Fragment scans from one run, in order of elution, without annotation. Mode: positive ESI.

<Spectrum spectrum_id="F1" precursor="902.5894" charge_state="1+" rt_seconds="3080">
<mzs>363.4308 397.1033 469.3635 486.1746 544.3666 560.4670 601.6194 603.8008 619.4698 621.3511 684.4678 770.4374 842.4801 846.3845 850.8363 857.6759 859.4478 866.7103 885.2992 886.0238 886.6484 902.6013</mzs>
<intensities>158 96 98 98 167 94 97 698 159 479 144 190 315 510 179 565 107 249 335 120 144 1000</intensities>
</Spectrum>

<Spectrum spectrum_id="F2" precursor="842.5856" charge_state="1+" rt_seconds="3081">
<mzs>289.3626 319.9601 375.3300 463.1298 539.9409 540.8165 579.4755 587.5784 624.3647 657.7081 694.8560 738.6395 782.6617 783.6162 786.4574 787.3851 789.0541 797.2690 807.7605 821.7311 824.5861 825.6866</mzs>
<intensities>150 171 206 134 162 178 155 182 275 128 142 179 184 282 285 159 160 142 220 139 1000 258</intensities>
</Spectrum>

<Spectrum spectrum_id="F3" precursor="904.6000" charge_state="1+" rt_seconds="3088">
<mzs>385.4202 465.3419 529.4431 531.4493 540.3270 577.5791 592.3577 603.6039 605.6161 655.4578 686.4021 704.5023 757.3518 771.6880 774.5951 787.5386 819.3595 868.6512 869.7721 870.4453 886.6689 887.8623</mzs>
<intensities>486 186 216 250 278 606 334 317 243 306 235 253 249 308 190 298 277 547 348 408 1000 873</intensities>
</Spectrum>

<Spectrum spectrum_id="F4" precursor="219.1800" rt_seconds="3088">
<mzs>95.0500 105.0456 141.0016 203.1448 219.1760</mzs>
<intensities>15 17 113 23 1000</intensities>
</Spectrum>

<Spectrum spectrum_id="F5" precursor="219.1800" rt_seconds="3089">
<mzs>123.1404 132.0612 135.1250 141.1114 162.1815 163.1689 173.0850 175.2195 177.1750 177.9924 183.0855 189.1700 192.1618 201.2074 203.2016 216.9758</mzs>
<intensities>101 56 46 1000 110 168 111 89 74 85 33 125 58 75 136 50</intensities>
</Spectrum>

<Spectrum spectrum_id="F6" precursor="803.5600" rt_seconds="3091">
<mzs>203.1742 204.1341 205.1206 219.1095 220.0926 221.1214 505.4264 560.5895 561.4506 562.4398 716.4811 729.8783 730.5651 743.6354 784.3372 785.6685 786.5024</mzs>
<intensities>53 42 24 1000 868 228 21 40 22 37 69 76 95 22 58 239 562</intensities>
</Spectrum>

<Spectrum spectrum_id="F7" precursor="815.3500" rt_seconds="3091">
<mzs>116.9689 184.0745 195.0374 219.1759 233.1551</mzs>
<intensities>212 89 1000 164 83</intensities>
</Spectrum>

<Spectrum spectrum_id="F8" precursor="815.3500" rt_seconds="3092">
<mzs>194.9979 203.1457 215.0958 219.1343 233.1407 552.4407 580.3132 630.3769 724.5592 759.5542 770.6332 780.6577 796.7368 797.6553 798.5889</mzs>
<intensities>1000 51 25 600 127 57 21 26 32 25 181 188 21 81 137</intensities>
</Spectrum>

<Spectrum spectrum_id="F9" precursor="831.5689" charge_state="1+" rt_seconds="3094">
<mzs>175.1116 184.0751 203.1450 219.1759 220.1795 227.2139 231.1760 286.2775 325.2216 325.3237 331.1353 443.2651 460.1538 516.2170 572.2807</mzs>
<intensities>20 47 20 743 31 76 948 22 33 1000 50 24 206 87 46</intensities>
</Spectrum>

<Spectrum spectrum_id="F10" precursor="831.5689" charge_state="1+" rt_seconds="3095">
<mzs>175.0289 203.1634 219.1210 220.1568 231.1144 393.3132 516.4244 572.1690 628.4680 684.5448 702.4130 740.3353 775.5143 795.5051 796.4758 813.6010</mzs>
<intensities>29 28 443 22 1000 23 44 49 36 33 55 127 995 40 182 26</intensities>
</Spectrum>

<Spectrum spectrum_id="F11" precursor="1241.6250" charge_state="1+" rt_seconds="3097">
<mzs>453.2006 509.3548 535.3119 565.2756 617.3475 621.2945 934.8483 946.5094 959.2195 1010.8844 1081.0569 1086.7990 1146.2777 1179.0134 1185.4246 1197.5605 1200.0244</mzs>
<intensities>60 47 68 163 93 1000 73 59 125 39 178 127 42 98 310 104 65</intensities>
</Spectrum>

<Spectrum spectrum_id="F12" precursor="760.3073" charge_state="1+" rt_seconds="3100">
<mzs>184.0749 314.3079 508.0245 760.3081</mzs>
<intensities>402 883 34 1000</intensities>
</Spectrum>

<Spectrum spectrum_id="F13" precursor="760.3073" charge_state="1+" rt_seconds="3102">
<mzs>184.0043 268.3344 314.2766 315.2484 360.4011 502.7525 508.0065 520.0854 550.0448 577.9323 715.4338 742.6107 743.6191 760.3174</mzs>
<intensities>69 7 151 15 6 5 48 10 7 5 102 8 5 1000</intensities>
</Spectrum>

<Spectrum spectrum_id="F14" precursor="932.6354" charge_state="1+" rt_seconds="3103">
<mzs>287.0304 312.3271 385.3141 478.3299 606.7593 621.3417 659.7430 694.5457 714.7345 729.2928 739.4807 760.8969 771.5074 772.4470 813.7194 833.7792 855.5969 858.9550 900.6959 914.8027 915.7159 932.6313</mzs>
<intensities>111 178 187 105 235 126 373 123 333 152 163 203 162 134 150 171 124 116 130 393 369 1000</intensities>
</Spectrum>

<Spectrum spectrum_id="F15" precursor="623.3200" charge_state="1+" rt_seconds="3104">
<mzs>147.1180 148.1214 189.1655 190.1683 223.0539 239.0492 240.0517 244.9992 295.1118 296.1156 321.0320 352.1801 377.0940 378.0975 379.1012 433.1578 434.1607 435.1636 510.1979 566.2602 567.2586 623.3224</mzs>
<intensities>25 19 10 10 6 6 6 24 9 12 9 8 19 22 8 120 223 103 7 9 6 1000</intensities>
</Spectrum>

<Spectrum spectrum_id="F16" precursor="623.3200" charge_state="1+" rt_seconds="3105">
<mzs>272.3316 279.1529 280.2007 296.1126 321.0518 336.2340 337.2654 351.3023 352.2000 377.1565 378.2014 417.2173 433.2027 434.2137 435.1895 454.2146 509.2540 510.2477 511.2586 566.3584 567.3324 623.3207</mzs>
<intensities>24 28 32 27 25 25 25 27 43 61 52 156 343 525 132 48 30 133 102 154 250 1000</intensities>
</Spectrum>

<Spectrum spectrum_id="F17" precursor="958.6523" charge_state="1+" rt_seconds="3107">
<mzs>381.7682 451.2996 472.2207 473.1950 540.5382 586.5433 621.3492 627.4506 656.4616 690.5547 692.5012 704.0502 716.9917 825.5887 856.4536 885.5552 898.6018 922.9136 926.4966 940.7966 941.6432 942.6298</mzs>
<intensities>195 240 238 219 406 316 1000 181 234 245 182 206 161 142 209 200 460 299 334 462 931 280</intensities>
</Spectrum>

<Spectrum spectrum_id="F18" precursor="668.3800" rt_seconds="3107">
<mzs>272.2106 280.1198 335.1798 336.1829 337.1853 510.1926 511.1947 566.2554 567.2582 622.3186 623.3217</mzs>
<intensities>24 23 27 45 27 98 147 55 161 119 1000</intensities>
</Spectrum>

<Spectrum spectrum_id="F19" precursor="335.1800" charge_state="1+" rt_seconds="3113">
<mzs>159.0819 193.0692 205.0857 213.1419 215.2569 223.0594 243.1694 253.1547 271.1874 277.1270 279.0771 281.0814 305.1938 317.2798</mzs>
<intensities>21 23 54 58 83 243 428 28 486 112 1000 55 40 55</intensities>
</Spectrum>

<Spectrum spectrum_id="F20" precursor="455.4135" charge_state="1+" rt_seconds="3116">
<mzs>95.0866 117.0381 143.0883 159.0816 160.0845 172.1362 175.0177 223.0532 224.0568 225.0590 241.0646 242.0676 243.0700 281.1205 299.1380 313.3198 330.7113 330.7970 370.8881 398.0660 399.0684 433.1628</mzs>
<intensities>78 74 48 72 51 51 57 1000 917 897 260 324 238 108 60 57 45 47 90 171 648 45</intensities>
</Spectrum>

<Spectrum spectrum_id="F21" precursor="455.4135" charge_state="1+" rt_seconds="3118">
<mzs>223.0704 224.0502 225.1267 285.2143 326.3723 383.3197 395.2923 397.9881 399.0531 400.1903 410.4283 437.3877 438.3465</mzs>
<intensities>53 33 34 35 23 34 28 89 356 35 53 1000 60</intensities>
</Spectrum>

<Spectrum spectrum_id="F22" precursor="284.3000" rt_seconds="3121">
<mzs>98.0600 110.0764 112.1381 116.0773 121.0838 135.1630 158.1725 163.1864 164.1894 165.1210 186.2071 192.2039 196.2196 199.2534 229.0858 247.2912 249.2797 266.2934 267.2521</mzs>
<intensities>24 22 59 23 25 36 69 27 26 37 30 34 24 34 591 65 492 126 1000</intensities>
</Spectrum>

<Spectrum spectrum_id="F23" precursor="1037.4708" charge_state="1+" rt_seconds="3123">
<mzs>292.1828 327.4036 406.8454 452.3288 565.2866 571.6211 581.4550 648.6442 674.6831 675.4418 712.1040 714.7216 725.1752 734.7548 756.4673 881.2898 906.2444 908.8936 974.1470 1006.0092 1019.8339 1028.0773</mzs>
<intensities>577 745 771 429 573 553 489 515 579 520 493 498 402 438 927 726 1000 452 579 780 756 920</intensities>
</Spectrum>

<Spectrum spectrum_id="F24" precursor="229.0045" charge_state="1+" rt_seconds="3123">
<mzs>83.0431 98.9823 146.9803 149.0322 165.0223 199.1485 210.9883</mzs>
<intensities>68 27 1000 22 469 52 281</intensities>
</Spectrum>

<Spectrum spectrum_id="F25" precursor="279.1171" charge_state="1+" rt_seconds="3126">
<mzs>149.0580 159.0824 187.1096 193.0177 197.1324 205.0443 213.1768 215.1416 221.0640 223.0441 225.0528 249.0566 261.2202</mzs>
<intensities>47 55 121 47 29 178 47 680 44 1000 46 20 131</intensities>
</Spectrum>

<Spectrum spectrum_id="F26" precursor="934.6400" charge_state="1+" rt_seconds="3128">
<mzs>353.2936 387.4302 448.4232 518.2553 542.4724 545.5319 548.4517 621.6100 623.4238 635.7185 655.3900 658.3988 663.9568 680.5750 740.4497 762.3914 874.6482 878.5171 886.6780 889.2158 916.5902 917.6071</mzs>
<intensities>153 211 219 216 266 195 295 294 178 225 293 217 255 200 206 209 178 276 181 176 962 1000</intensities>
</Spectrum>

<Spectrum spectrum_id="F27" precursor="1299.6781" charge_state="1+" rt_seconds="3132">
<mzs>646.2388 661.5581 672.7174 819.6571 1185.7568 1200.1383 1214.9298 1262.0471 1267.8533</mzs>
<intensities>574 1000 181 287 540 110 408 641 468</intensities>
</Spectrum>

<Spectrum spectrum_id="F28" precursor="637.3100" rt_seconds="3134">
<mzs>393.0893 525.1840 581.2475 637.3096</mzs>
<intensities>55 193 1000 395</intensities>
</Spectrum>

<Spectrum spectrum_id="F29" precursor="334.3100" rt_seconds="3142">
<mzs>135.0194 157.0023 198.0448 213.2401 215.1231 218.9561 222.2043 223.1298 243.2424 244.3038 247.2560 251.1990 262.2703 265.1147 271.2153 277.1278 278.2969 279.1706 281.2043 283.1496 316.2927 317.1987</mzs>
<intensities>33 82 44 37 85 33 57 123 460 43 43 30 65 85 107 241 65 1000 46 178 95 109</intensities>
</Spectrum>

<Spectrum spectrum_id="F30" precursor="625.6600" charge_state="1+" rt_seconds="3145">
<mzs>117.0110 147.1175 148.1206 184.8987 272.2118 273.2137 279.0522 312.3284 313.3317 314.3348 337.1907 363.1047 392.0482 418.1661 419.1681 421.6909 435.1622 436.1652 437.1688 438.0714 512.1962 513.2095</mzs>
<intensities>179 45 71 42 83 61 43 526 1000 438 47 46 42 84 84 39 200 301 232 46 102 104</intensities>
</Spectrum>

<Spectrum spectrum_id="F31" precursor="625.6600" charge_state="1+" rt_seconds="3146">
<mzs>312.3610 313.3540 314.3223 315.0042 418.2093 419.1891 513.2271 568.3125 569.3247 607.5901 608.6391</mzs>
<intensities>465 1000 502 28 36 40 22 29 91 20 27</intensities>
</Spectrum>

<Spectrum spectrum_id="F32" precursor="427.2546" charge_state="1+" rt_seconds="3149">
<mzs>179.0024 194.9977 196.9771 197.0133 198.9926 210.9928 213.0083 214.9877 229.0034 247.0661 263.0610 265.0766 277.0767 279.0563 279.0925 281.0716 295.0875 297.0669 345.1748 347.1557 363.1506 427.2550</mzs>
<intensities>11 45 13 63 17 70 64 27 151 22 57 144 17 44 105 116 56 59 13 51 21 1000</intensities>
</Spectrum>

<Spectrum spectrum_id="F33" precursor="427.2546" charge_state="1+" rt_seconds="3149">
<mzs>164.9636 178.9785 193.0049 194.9891 247.0395 261.0293 263.0121 277.0793 279.0374 329.1189 343.1332 345.2047 347.1208 409.4261 411.2975</mzs>
<intensities>54 643 23 79 959 915 102 44 38 1000 33 55 56 21 31</intensities>
</Spectrum>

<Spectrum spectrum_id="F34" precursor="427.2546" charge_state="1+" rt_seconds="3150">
<mzs>164.9546 178.9540 192.8970 194.9289 247.0052 261.0216 262.9862 276.9811 279.0082 329.0902 343.1336 345.1714 347.1161 411.2188</mzs>
<intensities>53 627 21 79 945 994 88 49 49 1000 40 53 48 30</intensities>
</Spectrum>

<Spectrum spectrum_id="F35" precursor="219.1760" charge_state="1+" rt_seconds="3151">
<mzs>93.0580 107.1098 135.1671 137.1539 140.9849 161.1065 177.1654 191.1329 203.2433</mzs>
<intensities>31 35 140 227 1000 131 120 396 883</intensities>
</Spectrum>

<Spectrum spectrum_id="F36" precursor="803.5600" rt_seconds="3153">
<mzs>182.1597 203.1306 204.1532 219.1354 220.1053 221.0708 504.2250 505.1986 559.7879 560.6155 561.3199 562.3763 617.1913 729.4098 730.4863 768.6312 784.8330 785.7526 786.5531</mzs>
<intensities>33 67 41 1000 873 210 25 31 22 24 24 36 25 68 118 28 25 210 583</intensities>
</Spectrum>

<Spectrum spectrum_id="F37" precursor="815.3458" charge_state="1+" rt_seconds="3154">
<mzs>116.9688 184.0746 195.0375 219.1751</mzs>
<intensities>288 186 1000 22</intensities>
</Spectrum>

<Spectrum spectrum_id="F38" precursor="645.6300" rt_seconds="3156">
<mzs>334.2619 376.1948 377.1128 600.1464 610.4699 627.3963 628.5541</mzs>
<intensities>1000 24 23 21 21 101 68</intensities>
</Spectrum>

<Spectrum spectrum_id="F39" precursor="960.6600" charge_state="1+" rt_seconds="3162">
<mzs>340.4095 482.6537 620.8250 621.4966 622.4038 623.4449 643.4520 657.5084 687.6819 689.9416 719.9646 722.5995 753.5214 873.3960 898.6346 902.6216 904.7267 906.1984 924.3080 925.8755 942.6577 943.8096</mzs>
<intensities>849 48 56 1000 300 403 81 55 66 99 80 64 62 58 83 96 76 77 66 108 152 371</intensities>
</Spectrum>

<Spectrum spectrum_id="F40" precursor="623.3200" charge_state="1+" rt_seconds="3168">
<mzs>147.1180 148.1214 189.1652 190.1687 223.0534 224.0572 239.0483 244.9993 246.0029 295.1124 296.1150 321.0312 322.0336 377.0947 378.0978 379.0997 433.1578 434.1608 435.1634 510.1895 566.2561 623.3225</mzs>
<intensities>43 28 15 13 8 7 11 37 11 15 15 15 10 26 29 10 146 260 145 8 10 1000</intensities>
</Spectrum>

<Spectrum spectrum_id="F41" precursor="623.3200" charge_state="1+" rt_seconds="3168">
<mzs>279.0767 321.0941 351.2203 352.1918 377.0937 378.0895 433.1915 434.1739 435.1837 454.1406 509.2267 510.2180 511.2119 566.2868 567.2893</mzs>
<intensities>50 42 47 66 115 90 631 1000 300 89 59 183 130 232 217</intensities>
</Spectrum>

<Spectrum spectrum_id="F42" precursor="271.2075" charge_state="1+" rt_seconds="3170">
<mzs>121.0517 157.1039 159.0862 187.1190 213.0634 215.0856 216.0514 253.2664</mzs>
<intensities>61 23 418 22 54 1000 27 28</intensities>
</Spectrum>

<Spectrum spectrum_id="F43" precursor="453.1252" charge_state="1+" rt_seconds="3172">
<mzs>143.0869 159.0820 175.0171 205.0434 223.0541 224.0572 239.0492 241.0647 279.1171 297.1280 397.0637 398.0676 453.1270</mzs>
<intensities>32 63 55 22 1000 40 21 333 125 67 496 33 723</intensities>
</Spectrum>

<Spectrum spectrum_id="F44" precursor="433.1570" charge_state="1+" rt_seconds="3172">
<mzs>215.1035 223.0212 244.9747 279.0862 321.0174 377.0760 377.7238</mzs>
<intensities>73 77 94 219 274 1000 48</intensities>
</Spectrum>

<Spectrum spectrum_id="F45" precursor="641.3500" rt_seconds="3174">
<mzs>267.2525 309.0381 332.1578 340.1161 377.3404 378.3090 379.1811 387.2627 388.2419 389.2762 403.2559 433.1996 434.2371 435.1728 529.2703 569.6525 581.4047 584.3289 585.3969 622.6285 624.2478</mzs>
<intensities>85 20 47 35 30 42 44 117 164 146 27 135 635 452 25 25 22 103 454 43 1000</intensities>
</Spectrum>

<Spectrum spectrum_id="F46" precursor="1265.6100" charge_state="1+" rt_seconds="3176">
<mzs>643.3966 644.3619 645.3461</mzs>
<intensities>576 1000 525</intensities>
</Spectrum>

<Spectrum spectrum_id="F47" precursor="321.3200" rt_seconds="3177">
<mzs>95.0907 97.1030 109.0339 111.1096 121.1150 123.0270 125.0405 135.1406 137.0999 139.1497 146.9750 149.1435 151.1224 163.0850 177.1726 181.0997 193.1309 207.1765 223.0481 241.0695 247.3047 303.2843</mzs>
<intensities>69 64 46 73 32 45 32 54 46 21 44 37 30 49 39 22 25 46 172 28 28 1000</intensities>
</Spectrum>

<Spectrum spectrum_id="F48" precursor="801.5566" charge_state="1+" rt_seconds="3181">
<mzs>203.0705 219.1258 504.2262 560.1550 728.3579 782.6372 783.8579 784.5186</mzs>
<intensities>52 1000 21 36 132 30 129 203</intensities>
</Spectrum>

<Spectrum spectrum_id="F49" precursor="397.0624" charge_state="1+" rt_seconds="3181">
<mzs>141.0712 143.0868 147.0219 159.0819 175.0170 183.0222 195.0588 205.0432 211.0538 223.0540 239.0491 241.0646 303.0210 317.0964 397.0635</mzs>
<intensities>37 49 46 150 79 23 34 51 33 1000 59 471 35 20 835</intensities>
</Spectrum>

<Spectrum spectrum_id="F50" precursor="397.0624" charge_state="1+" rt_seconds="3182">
<mzs>159.0362 205.0142 223.0132 239.0128 241.0065 302.9723 325.2497 379.2042</mzs>
<intensities>38 32 1000 35 131 23 39 26</intensities>
</Spectrum>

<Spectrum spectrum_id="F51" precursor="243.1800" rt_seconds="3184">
<mzs>95.1078 131.1738 135.0262 143.0980 145.1061 147.1694 159.1785 161.0561 183.1838 185.0324 187.0356 189.1877 195.1923 197.0894 201.0340 207.2086 211.2047 225.2443 226.1364</mzs>
<intensities>42 63 108 44 39 144 127 101 44 112 1000 164 33 46 38 123 274 166 165</intensities>
</Spectrum>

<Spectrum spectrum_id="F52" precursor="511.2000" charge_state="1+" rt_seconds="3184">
<mzs>143.0866 159.0816 175.0167 223.0535 224.0568 225.0589 241.0644 242.0676 243.0692 279.1165 280.1198 281.1223 297.1272 298.1306 299.1328 397.0623 398.0661 399.0688 453.1269 454.1292 455.1320 511.1948</mzs>
<intensities>43 30 58 1000 868 357 120 143 68 128 198 112 59 104 61 59 183 136 91 570 600 608</intensities>
</Spectrum>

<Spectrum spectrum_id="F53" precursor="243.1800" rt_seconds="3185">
<mzs>107.1481 109.1316 142.9857 159.1044 183.0671 185.0965 196.0912 201.2351 211.1512 215.1710 225.1128</mzs>
<intensities>165 460 143 863 92 192 285 306 537 678 1000</intensities>
</Spectrum>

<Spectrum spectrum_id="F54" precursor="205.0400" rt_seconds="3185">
<mzs>141.0710 142.0788 158.0738 169.0773 187.0323 205.0430</mzs>
<intensities>24 33 11 21 104 1000</intensities>
</Spectrum>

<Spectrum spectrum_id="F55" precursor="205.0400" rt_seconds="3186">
<mzs>69.0544 141.1411 142.0312 158.1827 163.0655 186.9953 187.7851</mzs>
<intensities>31 48 23 32 53 1000 109</intensities>
</Spectrum>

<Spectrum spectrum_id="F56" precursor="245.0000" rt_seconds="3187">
<mzs>84.0673 99.1063 132.9674 144.9786 147.0566 151.0097 161.1215 163.0888 168.0565 175.0476 189.1645 201.1063 213.0744</mzs>
<intensities>46 63 179 46 641 105 53 1000 40 333 157 94 57</intensities>
</Spectrum>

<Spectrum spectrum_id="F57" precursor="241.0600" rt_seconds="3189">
<mzs>111.0943 143.1080 145.0226 146.9917 159.0607 177.0417 181.1785 183.0929 185.1735 197.1634 209.2098 211.0679 222.9709 224.2574</mzs>
<intensities>21 179 21 102 149 22 25 20 67 35 33 37 1000 23</intensities>
</Spectrum>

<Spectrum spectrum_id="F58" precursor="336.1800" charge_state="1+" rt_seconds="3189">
<mzs>205.0035 206.1213 214.2406 216.2305 223.0256 224.0222 243.2617 244.1626 254.3085 256.2871 270.2706 272.1968 277.1737 278.1681 279.1359 280.1006 281.1030 282.2078 283.1563 284.0878</mzs>
<intensities>28 27 31 54 273 139 100 505 35 54 35 253 86 161 635 1000 63 40 95 58</intensities>
</Spectrum>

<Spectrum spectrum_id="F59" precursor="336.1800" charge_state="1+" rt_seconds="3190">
<mzs>206.0861 215.2578 216.1450 223.0133 224.0794 243.2036 244.1640 254.2211 256.2652 272.1367 277.0924 278.1176 279.0889 280.1077 282.1776 283.1884 284.1414 305.8085 318.2220</mzs>
<intensities>33 26 55 291 125 86 518 29 46 244 104 143 630 1000 51 107 27 48 29</intensities>
</Spectrum>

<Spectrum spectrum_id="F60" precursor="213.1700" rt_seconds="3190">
<mzs>97.0576 135.0360 140.1363 143.1415 149.0827 153.1628 157.1180 159.1777 171.1951 178.1124 181.1966 185.1285 195.1577 196.1559 197.0880 198.1347</mzs>
<intensities>78 45 41 85 71 78 261 74 116 110 117 112 1000 143 33 45</intensities>
</Spectrum>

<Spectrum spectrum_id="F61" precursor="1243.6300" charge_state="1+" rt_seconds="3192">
<mzs>566.1896 621.3912 622.3928 623.3544</mzs>
<intensities>59 522 1000 502</intensities>
</Spectrum>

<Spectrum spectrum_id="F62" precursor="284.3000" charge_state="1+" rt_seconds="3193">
<mzs>102.0841 111.1438 114.1068 116.1588 139.1261 150.0295 158.1431 164.1404 172.2099 186.1767 200.1509 213.1373 214.2578 223.1345 227.0926 228.1492 229.0052 242.1894 248.2085 249.3012 266.2393 267.2128</mzs>
<intensities>65 45 37 38 50 33 63 53 35 71 55 38 58 33 89 193 41 53 238 459 557 1000</intensities>
</Spectrum>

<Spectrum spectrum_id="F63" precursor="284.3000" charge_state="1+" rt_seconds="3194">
<mzs>102.0438 112.1396 115.1377 125.1519 137.1696 142.1090 158.1850 167.2108 178.1511 186.1660 196.1972 200.1831 227.1601 228.1554 242.2068 247.2177 248.2176 249.2240 256.2283 266.2205 267.2559</mzs>
<intensities>44 45 33 21 24 34 31 36 22 21 21 37 42 146 21 50 294 416 39 449 1000</intensities>
</Spectrum>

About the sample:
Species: Mus musculus
Instrument: LTQ Orbitrap Velos
Preparation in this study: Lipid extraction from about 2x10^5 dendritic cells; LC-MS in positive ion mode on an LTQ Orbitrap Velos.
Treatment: mock inoculum
Material: dendritic cells
Method: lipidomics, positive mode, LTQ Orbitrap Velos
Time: 4 h
Dataset: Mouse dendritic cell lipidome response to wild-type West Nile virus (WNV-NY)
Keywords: omics, proteomics, West Nile virus
